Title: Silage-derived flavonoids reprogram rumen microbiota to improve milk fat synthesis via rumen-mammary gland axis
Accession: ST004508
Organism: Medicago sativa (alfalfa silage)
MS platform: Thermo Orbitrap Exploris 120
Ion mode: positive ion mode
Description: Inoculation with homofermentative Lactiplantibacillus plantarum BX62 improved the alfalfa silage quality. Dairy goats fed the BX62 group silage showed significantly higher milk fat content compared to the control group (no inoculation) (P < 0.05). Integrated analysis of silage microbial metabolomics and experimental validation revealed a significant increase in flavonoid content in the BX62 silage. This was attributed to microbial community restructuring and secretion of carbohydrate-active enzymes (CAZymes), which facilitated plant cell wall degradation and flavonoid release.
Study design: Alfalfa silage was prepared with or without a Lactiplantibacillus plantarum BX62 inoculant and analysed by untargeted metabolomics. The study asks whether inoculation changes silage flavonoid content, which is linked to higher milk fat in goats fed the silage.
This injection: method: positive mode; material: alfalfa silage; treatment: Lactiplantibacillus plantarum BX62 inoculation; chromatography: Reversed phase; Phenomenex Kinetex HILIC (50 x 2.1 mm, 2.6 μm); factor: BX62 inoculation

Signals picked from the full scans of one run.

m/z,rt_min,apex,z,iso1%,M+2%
276.0544,2.90,1.5e6,-,-,-
218.1751,2.90,1.3e6,-,-,-
586.2499,2.90,1.3e6,-,-,-
304.1293,2.90,7.6e6,1,16,-
360.2029,2.90,6.9e6,1,20,-
85.0759,2.90,4.6e6,-,-,-
213.1461,2.90,2.9e6,-,-,-
595.2158,2.90,2.6e6,1,31,-
191.1641,2.90,2.0e6,-,-,-
260.1028,2.90,1.6e6,-,-,-
542.2137,2.90,1.6e6,-,-,-
345.1433,2.90,1.5e6,-,-,-
590.2604,2.90,1.3e6,-,-,-
155.1429,2.90,1.2e6,-,-,-
193.0495,2.91,4.9e6,1,10,-
609.1954,2.91,2.4e6,1,35,-
329.1713,2.91,1.5e6,-,-,-
394.1852,2.91,1.4e6,-,-,-
697.2724,2.92,4.9e6,1,45,-
246.1159,2.92,3.2e6,-,-,-
179.1065,2.92,2.4e6,-,-,-
352.1978,2.92,1.8e6,-,-,-
163.0753,2.92,1.4e6,-,-,-
1035.2250,2.92,1.3e6,1,56,-
313.1986,2.92,6.0e6,1,13,-
237.1098,2.92,3.5e6,-,-,-
348.2746,2.92,2.7e6,-,-,-
257.1363,2.92,2.5e6,-,-,-
441.2461,2.92,1.8e6,-,-,-
498.2721,2.92,1.6e6,-,-,-
293.1477,2.92,1.3e6,-,-,-
233.9848,2.93,4.5e6,1,10,11
350.1631,2.93,4.3e6,1,17,-
273.1673,2.93,3.4e6,-,-,-
408.1655,2.93,3.3e6,1,20,-
711.2880,2.93,2.7e6,1,47,-
343.1174,2.93,2.5e6,1,19,-
220.0968,2.93,2.3e6,-,-,-
323.1600,2.93,2.2e6,-,-,-
345.1921,2.93,1.9e6,-,-,-
322.1320,2.93,1.8e6,-,-,-
411.0902,2.93,1.7e6,-,-,-
481.1861,2.93,1.3e6,-,-,-
369.1310,2.93,1.3e6,-,-,-
327.1228,2.94,5.5e6,-,-,-
355.1177,2.94,4.5e6,1,20,-
331.1541,2.94,4.2e6,-,-,-
429.0950,2.94,3.2e6,1,23,-
297.1121,2.94,2.4e6,-,-,-
382.2089,2.94,2.4e6,-,-,-
309.1110,2.94,2.0e6,-,-,-
366.1583,2.94,2.0e6,-,-,-
221.0783,2.94,1.5e6,-,-,-
401.1576,2.94,8.3e6,1,20,-
241.0683,2.94,3.1e6,-,-,-
362.1632,2.94,2.2e6,-,-,-
236.1129,2.94,1.3e6,-,-,-
410.2034,2.94,1.2e6,-,-,-
355.2228,2.95,7.9e6,1,20,-
308.1163,2.95,6.5e6,-,-,-
373.2334,2.95,6.2e6,1,20,-
625.2262,2.95,5.7e6,1,38,8
366.0975,2.95,2.9e6,1,27,-
577.2046,2.95,2.5e6,1,37,-
380.1739,2.95,2.5e6,-,-,-
247.1305,2.95,2.1e6,-,-,-
439.3169,2.95,2.0e6,-,-,-
367.1976,2.95,1.8e6,-,-,-
328.1214,2.95,1.6e6,-,-,-
567.2209,2.95,1.5e6,-,-,-
273.1120,2.95,1.4e6,-,-,-
273.0870,2.96,6.3e6,-,-,-
459.2452,2.96,5.7e6,1,22,-
248.1315,2.96,4.5e6,-,-,-
330.0981,2.96,4.1e6,1,14,-
307.0925,2.96,4.0e6,1,15,-
199.0964,2.96,3.1e6,-,-,-
379.1503,2.96,2.9e6,-,-,-
639.2059,2.96,2.2e6,1,36,40
415.1484,2.96,2.0e6,-,-,-
280.1404,2.96,1.9e6,-,-,-
975.2040,2.96,1.9e6,1,44,-
120.0806,2.96,1.7e6,-,-,-
352.1656,2.96,1.7e6,-,-,-
269.1728,2.96,1.5e6,-,-,-
1005.2142,2.96,1.5e6,1,50,-
348.2028,2.96,1.3e6,-,-,-
185.5390,2.96,1.3e6,-,-,-
271.0965,2.96,1.3e6,-,-,-
329.0536,2.96,7.6e6,1,16,7
192.1018,2.96,5.0e6,1,13,-
272.1430,2.96,2.8e6,-,-,-
393.1658,2.96,2.8e6,1,22,-
459.1628,2.96,2.7e6,1,28,-
412.2195,2.96,2.0e6,-,-,-
276.0632,2.96,1.9e6,-,-,-
603.1707,2.96,1.3e6,-,-,-
350.2327,2.96,1.2e6,-,-,-
417.1544,2.97,5.0e6,1,24,-
241.1046,2.97,4.8e6,-,-,-
463.1237,2.97,4.3e6,1,24,-
679.2604,2.97,1.6e6,1,40,-
620.2708,2.97,1.3e6,-,-,-
219.1014,2.98,6.7e6,1,13,-
445.1837,2.98,2.2e6,-,-,-
303.1218,2.98,1.8e6,-,-,-
345.1329,2.98,1.8e6,-,-,-
440.2281,2.98,1.6e6,-,-,-
415.1343,2.98,1.5e6,-,-,-
377.1708,2.98,5.6e6,1,18,-
214.1801,2.98,4.5e6,-,-,-
399.1546,2.98,3.2e6,-,-,-
188.0704,2.98,3.0e6,-,-,-
263.1275,2.98,1.8e6,-,-,-
301.1757,2.98,1.6e6,-,-,-
165.0909,2.98,1.2e6,-,-,-
477.1884,2.98,1.2e6,-,-,-
195.1379,2.99,8.7e6,1,15,-
320.1526,2.99,8.7e6,1,14,-
177.1273,2.99,1.7e6,-,-,-
219.0763,2.99,1.6e6,-,-,-
174.0548,2.99,1.4e6,-,-,-
269.0897,2.99,1.3e6,-,-,-
561.2435,2.99,1.3e6,-,-,-
264.1454,2.99,1.2e6,-,-,-
231.1590,3.00,7.9e6,1,14,-
287.1257,3.00,4.9e6,1,10,-
550.2431,3.00,4.4e6,1,32,-
433.1132,3.00,3.5e6,1,24,-
245.1284,3.00,1.8e6,-,-,-
535.1967,3.00,1.7e6,1,38,-
364.1424,3.00,1.7e6,-,-,-
251.1026,3.00,1.6e6,-,-,-
593.2024,3.00,1.5e6,1,31,-
303.0889,3.00,1.3e6,-,-,-
247.1077,3.00,3.2e6,1,17,-
167.1429,3.00,2.3e6,-,-,-
133.1011,3.00,2.2e6,-,-,-
173.1323,3.01,4.6e6,1,15,-
206.0811,3.01,4.2e6,1,16,-
625.1405,3.01,3.9e6,1,27,-
445.1262,3.01,3.4e6,1,26,18
835.3161,3.01,1.8e6,-,-,-
647.1225,3.01,1.6e6,-,-,-
181.0860,3.01,1.6e6,-,-,-
169.1222,3.01,1.5e6,-,-,-
223.0939,3.02,4.2e6,-,-,-
344.2079,3.02,4.2e6,1,17,-
201.1120,3.02,3.3e6,-,-,-
522.2913,3.02,2.7e6,1,24,-
348.2170,3.02,2.3e6,1,20,-
177.0545,3.02,2.0e6,-,-,-
269.1361,3.02,2.0e6,-,-,-
227.0913,3.02,2.0e6,-,-,-
193.0859,3.02,1.8e6,-,-,-
287.0550,3.02,1.5e6,-,-,-
188.2007,3.02,1.4e6,-,-,-
401.2153,3.02,1.3e6,-,-,-
348.1475,3.02,6.4e6,1,18,-
396.2244,3.02,4.2e6,1,21,-
659.3557,3.02,4.1e6,1,39,-
200.2008,3.02,3.6e6,-,-,-
216.1957,3.02,2.7e6,-,-,-
305.1496,3.02,2.6e6,1,24,-
143.1065,3.02,1.7e6,-,-,-
111.1167,3.02,1.5e6,-,-,-
201.1638,3.02,1.4e6,-,-,-
322.1682,3.03,4.7e6,1,15,-
390.2137,3.03,3.3e6,1,21,-
311.1619,3.03,2.9e6,-,-,-
354.2640,3.03,1.7e6,-,-,-
163.1480,3.03,1.6e6,-,-,-
268.1176,3.03,1.6e6,-,-,-
525.1606,3.04,9.1e6,1,27,13
785.4018,3.04,8.9e6,1,50,17
393.2044,3.04,4.7e6,2,48,-
249.1121,3.04,3.6e6,-,-,-
431.1691,3.04,2.1e6,-,-,-
307.1653,3.04,2.0e6,-,-,-
296.1477,3.04,1.5e6,-,-,-
149.0960,3.04,1.5e6,-,-,-
431.2501,3.04,1.3e6,-,-,-
547.1425,3.04,5.9e6,1,24,-
813.2217,3.04,2.5e6,1,40,-
316.2119,3.04,2.4e6,-,-,-
457.1684,3.04,1.5e6,-,-,-
808.2659,3.04,1.4e6,-,-,-
179.1065,3.05,8.3e6,1,13,-
460.2731,3.05,7.9e6,-,-,-
346.1874,3.05,7.0e6,1,16,-
187.1328,3.05,3.1e6,-,-,-
209.1147,3.05,2.8e6,-,-,-
443.1312,3.05,2.7e6,-,-,-
316.0815,3.05,2.1e6,-,-,-
285.1310,3.05,2.0e6,-,-,-
505.1913,3.05,1.3e6,-,-,-
695.2928,3.05,5.5e6,1,39,10
889.2035,3.05,4.0e6,1,42,15
267.1586,3.05,2.0e6,-,-,-
515.2119,3.05,1.3e6,-,-,-
